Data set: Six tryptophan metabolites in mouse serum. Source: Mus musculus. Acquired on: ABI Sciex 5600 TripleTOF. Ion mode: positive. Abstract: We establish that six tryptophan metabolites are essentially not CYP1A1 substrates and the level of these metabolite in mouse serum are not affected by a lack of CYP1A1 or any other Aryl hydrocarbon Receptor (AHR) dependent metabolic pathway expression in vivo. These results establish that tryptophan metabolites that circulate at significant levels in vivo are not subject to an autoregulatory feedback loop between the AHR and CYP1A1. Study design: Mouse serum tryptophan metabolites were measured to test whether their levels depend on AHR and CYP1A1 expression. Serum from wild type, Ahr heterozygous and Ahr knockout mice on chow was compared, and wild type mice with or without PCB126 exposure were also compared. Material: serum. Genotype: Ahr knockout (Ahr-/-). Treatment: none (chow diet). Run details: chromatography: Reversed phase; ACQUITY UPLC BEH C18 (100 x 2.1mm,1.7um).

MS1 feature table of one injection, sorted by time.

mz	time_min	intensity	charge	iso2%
367.1894	16.79	6.1e3	1	43
229.2166	16.79	1.4e3	-	-
852.5535	16.79	1.3e3	1	-
367.3361	16.84	1.6e3	-	-
443.3348	16.88	5.0e3	-	-
487.3603	16.88	2.1e3	1	13
680.4837	16.92	7.6e3	1	-
385.3336	16.92	2.3e3	1	-
702.4664	16.92	1.7e3	1	22
538.3863	17.01	4.3e4	1	4
560.3686	17.01	4.1e3	-	-
399.3085	17.05	3.8e3	-	-
256.2633	17.10	2.5e3	-	-
359.3155	17.10	1.7e3	-	-
329.2480	17.18	1.2e5	-	-
330.2512	17.18	8.1e4	1	-
311.2373	17.18	5.2e3	-	-
385.1675	17.18	4.5e3	1	52
373.2103	17.18	2.1e3	-	-
836.6090	17.22	4.1e3	1	-
815.6879	17.22	3.9e3	-	-
839.6330	17.22	2.5e3	1	-
771.6084	17.22	2.2e3	-	-
407.8479	17.22	1.8e3	-	-
837.6693	17.22	1.5e3	-	-
338.3417	17.27	7.2e3	1	-
255.2322	17.31	8.7e3	1	-
237.2216	17.31	4.8e3	-	-
706.5005	17.31	4.2e3	1	14
352.1774	17.31	2.1e3	-	-
754.5721	17.31	1.7e3	-	-
694.4603	17.40	1.4e3	1	-
701.5578	17.44	1.1e4	1	12
342.2784	17.44	5.1e3	2	-
723.5387	17.44	2.1e3	1	-
580.4328	17.53	5.8e3	1	-
576.3307	17.53	5.0e3	1	13
531.2736	17.53	2.4e3	-	-
553.2559	17.53	2.2e3	1	-
506.3602	17.57	2.0e3	-	-
269.2265	17.57	1.7e3	1	-
805.5548	17.61	3.0e3	1	-
787.6119	17.61	1.6e3	-	-
813.6256	17.66	4.3e4	-	-
826.5352	17.66	1.5e3	-	-
305.2477	17.70	2.9e4	1	-
287.2369	17.70	2.3e3	-	-
361.1676	17.70	2.2e3	-	-
804.5523	17.74	5.5e3	-	-
381.3513	17.74	2.7e3	1	-
552.4023	17.79	1.6e3	-	-
790.5220	17.87	1.3e4	1	14
812.5011	17.87	2.0e3	1	-
637.3027	18.00	2.8e3	1	-
659.2856	18.04	2.0e3	-	-
812.6152	18.09	9.7e4	-	-
788.6158	18.09	8.0e4	-	-
281.2479	18.09	2.6e4	1	-
834.5966	18.09	1.8e4	1	-
810.5962	18.09	1.6e4	1	-
263.2372	18.09	1.3e4	1	-
337.1671	18.09	7.6e3	1	44
762.5989	18.09	6.1e3	-	-
835.6620	18.09	5.3e3	1	-
796.6188	18.09	3.7e3	1	-
774.5986	18.09	3.7e3	-	-
822.5942	18.09	2.2e3	1	-
786.6002	18.09	2.1e3	1	-
784.5808	18.09	2.0e3	1	-
245.2263	18.09	1.8e3	1	-
614.3971	18.09	1.5e3	-	-
789.6183	18.13	8.0e4	1	2
814.6824	18.13	2.0e4	-	-
801.6177	18.13	3.4e3	-	-
606.4475	18.13	3.0e3	1	17
772.6155	18.13	1.9e3	-	-
331.2638	18.17	1.1e4	1	-
407.3458	18.17	3.2e3	-	-
313.2731	18.17	1.4e3	-	-
779.5396	18.22	1.5e3	-	-
435.3056	18.26	1.5e3	-	-
816.5369	18.35	7.1e3	1	14
678.4682	18.35	2.9e3	1	-
457.3501	18.35	2.1e3	1	-
838.5209	18.35	1.7e3	1	-
778.5365	18.43	3.4e3	-	-
506.3597	18.43	1.9e3	-	-
552.4016	18.48	2.1e4	1	6
398.3406	18.48	7.8e3	2	-
574.3831	18.48	2.6e3	1	-
357.2998	18.82	7.3e3	1	-
339.2892	18.82	1.9e3	-	-
379.2815	18.86	1.7e3	-	-
780.5520	18.91	5.9e3	-	-
578.4163	18.91	3.6e3	1	-
704.4851	18.95	1.3e3	1	-
813.6741	18.99	3.3e4	-	-
781.5550	19.04	2.6e3	-	-
603.2924	19.12	1.4e3	1	-
